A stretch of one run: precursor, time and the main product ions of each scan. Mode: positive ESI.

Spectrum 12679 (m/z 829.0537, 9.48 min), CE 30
m/z (Th): 95.085,146.982,339.289,487.222,623.504,624.505,645.485,646.489,769.476,770.481
rel. int.: 0.033,0.671,0.056,0.049,0.089,0.033,1.000,0.403,0.242,0.145

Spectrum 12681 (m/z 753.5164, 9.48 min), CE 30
m/z (Th): 95.086,97.100,176.885,270.151,690.780
rel. int.: 0.823,0.862,1.000,0.852,0.976

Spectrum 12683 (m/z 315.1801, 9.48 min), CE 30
m/z (Th): 67.118,106.721,303.555
rel. int.: 0.977,1.000,0.874

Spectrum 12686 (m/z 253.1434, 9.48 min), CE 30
m/z (Th): 67.852,89.416,107.405,129.200,158.574
rel. int.: 0.836,0.827,0.900,0.787,1.000

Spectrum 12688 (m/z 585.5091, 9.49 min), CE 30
m/z (Th): 69.275,130.906,154.409,332.289
rel. int.: 0.884,0.860,1.000,0.985

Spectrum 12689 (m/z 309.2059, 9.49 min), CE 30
m/z (Th): 50.830,68.426,68.848,71.275,291.192
rel. int.: 0.900,1.000,0.871,0.991,0.947

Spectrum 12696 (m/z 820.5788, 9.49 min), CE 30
m/z (Th): 94.558,184.074,185.077,203.445,316.204
rel. int.: 0.098,1.000,0.128,0.088,0.099

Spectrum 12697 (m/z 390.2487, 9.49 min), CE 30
m/z (Th): 119.939,148.974,149.024,163.811,360.827
rel. int.: 0.348,0.349,1.000,0.379,0.341

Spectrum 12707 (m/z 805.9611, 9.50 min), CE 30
m/z (Th): 184.073
rel. int.: 1.000

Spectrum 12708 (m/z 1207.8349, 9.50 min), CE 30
m/z (Th): 171.689,184.073,523.378,840.430
rel. int.: 0.487,1.000,0.464,0.485

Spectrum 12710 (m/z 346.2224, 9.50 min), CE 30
m/z (Th): 53.398,61.350,64.234,71.919,116.847,239.026
rel. int.: 0.815,0.822,0.815,1.000,0.857,0.884

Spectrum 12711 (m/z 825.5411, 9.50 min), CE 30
m/z (Th): 184.074,228.197,258.186,265.049,504.348,524.313
rel. int.: 0.377,0.310,0.342,0.323,1.000,0.786

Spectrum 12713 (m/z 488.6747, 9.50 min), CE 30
m/z (Th): 63.730,78.103,123.395,130.188,132.900,223.814,396.517
rel. int.: 0.884,0.820,1.000,0.781,0.954,0.820,0.915

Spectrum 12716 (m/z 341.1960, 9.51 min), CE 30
m/z (Th): 52.605,68.617,79.418,88.812,89.303,126.782
rel. int.: 0.856,0.978,0.867,0.859,0.811,1.000

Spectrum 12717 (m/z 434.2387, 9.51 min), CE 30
m/z (Th): 76.582,84.241,120.796,126.748,157.269,278.103,330.883
rel. int.: 0.753,0.813,1.000,0.821,0.869,0.965,0.776

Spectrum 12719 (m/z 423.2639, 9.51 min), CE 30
m/z (Th): 98.902,306.955,341.178,412.206
rel. int.: 0.412,0.407,1.000,0.414

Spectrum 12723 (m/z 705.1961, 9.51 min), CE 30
m/z (Th): 111.034,145.084,184.073
rel. int.: 0.217,0.234,1.000

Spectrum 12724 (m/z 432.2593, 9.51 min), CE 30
m/z (Th): 57.290,61.701,103.944,155.696,184.177
rel. int.: 0.897,0.885,0.972,1.000,0.926

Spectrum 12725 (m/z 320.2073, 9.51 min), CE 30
m/z (Th): 64.882,69.902,117.970,271.047
rel. int.: 0.853,0.931,0.873,1.000

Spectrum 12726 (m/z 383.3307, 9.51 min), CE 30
m/z (Th): 89.122,132.863,268.131,383.331
rel. int.: 0.377,0.395,0.376,1.000

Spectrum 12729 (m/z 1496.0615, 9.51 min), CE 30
m/z (Th): 184.073,185.077,343.265,346.348
rel. int.: 1.000,0.073,0.059,0.069

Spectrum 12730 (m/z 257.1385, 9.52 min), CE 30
m/z (Th): 58.836,60.309,75.416,115.327,162.200
rel. int.: 0.824,1.000,0.763,0.901,0.830

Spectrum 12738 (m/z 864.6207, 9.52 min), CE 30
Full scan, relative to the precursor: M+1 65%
m/z (Th): 184.073,806.573
rel. int.: 1.000,0.065

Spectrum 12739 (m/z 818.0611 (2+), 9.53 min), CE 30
m/z (Th): 184.073,524.316,645.484,646.490,769.473,770.479,828.549,829.559
rel. int.: 1.000,0.067,0.148,0.068,0.070,0.044,0.096,0.036

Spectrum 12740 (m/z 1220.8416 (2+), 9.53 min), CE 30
m/z (Th): 184.052,184.073,185.076,504.344,524.315,645.484,646.493,769.479,770.488,806.575,807.576,828.549,829.562,1220.836
rel. int.: 0.037,1.000,0.039,0.069,0.091,0.276,0.088,0.116,0.066,0.120,0.057,0.198,0.110,0.040

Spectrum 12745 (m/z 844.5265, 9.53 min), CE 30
m/z (Th): 103.042,114.860,126.878,162.956,184.073,230.171,571.418,786.456
rel. int.: 0.230,0.287,0.281,0.362,1.000,0.263,0.328,0.362

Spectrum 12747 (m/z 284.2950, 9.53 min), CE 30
m/z (Th): 98.130,104.861,236.941,284.296
rel. int.: 0.515,0.394,0.425,1.000

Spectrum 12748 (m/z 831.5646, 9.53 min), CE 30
m/z (Th): 146.982,184.073,189.087,279.736,647.495,648.497
rel. int.: 0.151,1.000,0.046,0.051,0.091,0.154

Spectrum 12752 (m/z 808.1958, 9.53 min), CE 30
m/z (Th): 86.096,184.073,185.077
rel. int.: 0.032,1.000,0.156

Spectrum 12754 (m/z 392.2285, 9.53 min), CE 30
m/z (Th): 149.023,150.027,210.801,213.217,246.251
rel. int.: 1.000,0.355,0.143,0.128,0.129

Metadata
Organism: Caenorhabditis elegans
MS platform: Thermo Orbitrap ID-X Tribrid
Study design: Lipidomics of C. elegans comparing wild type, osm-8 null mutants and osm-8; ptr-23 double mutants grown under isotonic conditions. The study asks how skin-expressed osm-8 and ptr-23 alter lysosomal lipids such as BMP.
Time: day 1 adult
Method: positive mode lipidomics, C18
Medium: NGM plates with OP50, 51 mM NaCl
Genotype: wild type
Material: whole worms (day 1 adults)
Data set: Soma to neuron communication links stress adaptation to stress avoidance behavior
